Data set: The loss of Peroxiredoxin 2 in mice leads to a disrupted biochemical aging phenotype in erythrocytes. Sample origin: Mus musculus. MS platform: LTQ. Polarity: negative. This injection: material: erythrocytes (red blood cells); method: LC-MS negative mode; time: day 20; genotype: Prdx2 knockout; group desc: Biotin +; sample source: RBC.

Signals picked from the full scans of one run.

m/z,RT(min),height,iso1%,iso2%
415.6,4.06,1.2e3,-,-
365.4,4.06,1.2e3,-,-
431.0,4.06,9.8e2,-,-
801.6,4.06,9.6e2,-,-
488.3,4.06,9.5e2,-,-
314.9,4.07,1.2e4,-,-
316.1,4.07,8.0e3,-,-
587.8,4.07,7.8e3,50,-
203.0,4.07,7.0e3,-,-
205.1,4.07,6.2e3,-,-
314.3,4.07,4.8e3,-,-
233.3,4.07,2.6e3,-,-
450.6,4.07,2.3e3,-,-
206.2,4.07,2.3e3,-,-
448.6,4.07,2.2e3,-,-
196.0,4.07,2.2e3,-,-
296.5,4.07,2.1e3,-,-
244.1,4.07,2.1e3,-,-
287.9,4.07,1.9e3,-,-
622.0,4.07,1.8e3,40,-
174.2,4.07,1.8e3,-,-
294.0,4.07,1.8e3,-,-
600.2,4.07,1.8e3,-,-
263.1,4.07,1.6e3,-,-
534.0,4.07,1.5e3,-,-
396.5,4.07,1.5e3,-,-
728.9,4.07,1.5e3,-,-
210.2,4.07,1.5e3,-,-
494.7,4.07,1.5e3,-,-
452.4,4.07,1.3e3,-,-
342.4,4.07,1.3e3,-,-
383.8,4.07,1.3e3,-,-
769.6,4.07,1.3e3,-,-
441.4,4.07,1.3e3,-,-
402.9,4.07,9.9e2,-,-
177.1,4.07,3.7e3,-,-
217.9,4.07,2.8e3,-,-
266.6,4.07,2.2e3,-,-
484.7,4.07,2.2e3,-,-
545.6,4.07,2.1e3,-,-
505.8,4.07,1.9e3,-,-
339.5,4.07,1.6e3,-,-
563.9,4.07,1.4e3,-,-
294.9,4.07,1.3e3,-,-
470.0,4.07,1.2e3,-,-
426.6,4.07,1.2e3,-,-
553.6,4.07,1.2e3,-,-
576.4,4.07,1.1e3,-,-
790.0,4.07,1.1e3,-,-
343.2,4.07,1.0e3,-,-
155.2,4.08,6.0e3,-,-
217.1,4.08,2.5e3,-,-
176.1,4.08,2.0e3,-,-
246.0,4.08,1.8e3,-,-
602.8,4.08,1.5e3,-,-
286.3,4.08,1.4e3,-,-
421.4,4.08,1.2e3,-,-
234.2,4.08,1.1e3,-,-
513.0,4.08,1.1e3,-,-
310.3,4.08,1.0e3,-,-
615.5,4.08,9.5e2,-,-
333.7,4.09,2.9e3,-,-
585.7,4.09,1.8e3,-,-
564.5,4.09,1.7e3,-,-
406.4,4.09,1.6e3,-,-
386.9,4.09,1.5e3,-,-
428.5,4.09,1.5e3,-,-
583.7,4.09,1.2e3,-,-
569.9,4.09,1.0e3,-,-
561.7,4.09,9.7e2,-,-
268.2,4.10,1.9e3,-,-
235.0,4.10,1.8e3,-,-
508.6,4.10,1.8e3,-,-
372.5,4.10,1.6e3,-,-
467.8,4.10,1.4e3,-,-
437.5,4.10,1.1e3,-,-
398.7,4.10,1.1e3,-,-
495.0,4.10,9.5e2,-,-
604.1,4.10,4.0e3,32,-
301.5,4.10,2.0e3,-,-
454.6,4.10,1.0e3,-,-
313.2,4.11,7.8e3,-,-
664.3,4.11,3.2e3,32,-
502.0,4.11,2.0e3,-,-
587.7,4.12,1.2e4,30,-
452.0,4.12,1.3e3,-,-
532.5,4.12,1.3e3,-,-
478.3,4.12,1.2e3,-,-
632.2,4.12,1.4e3,-,-
335.5,4.12,1.2e3,-,-
554.9,4.12,1.0e3,-,-
392.3,4.12,1.0e3,-,-
309.0,4.12,1.0e3,-,-
605.9,4.13,1.4e3,-,-
610.7,4.13,1.1e3,-,-
344.8,4.13,1.0e3,-,-
326.8,4.14,1.5e3,-,-
372.4,4.14,1.1e3,-,-
343.8,4.14,1.1e3,-,-
569.3,4.14,1.1e3,-,-
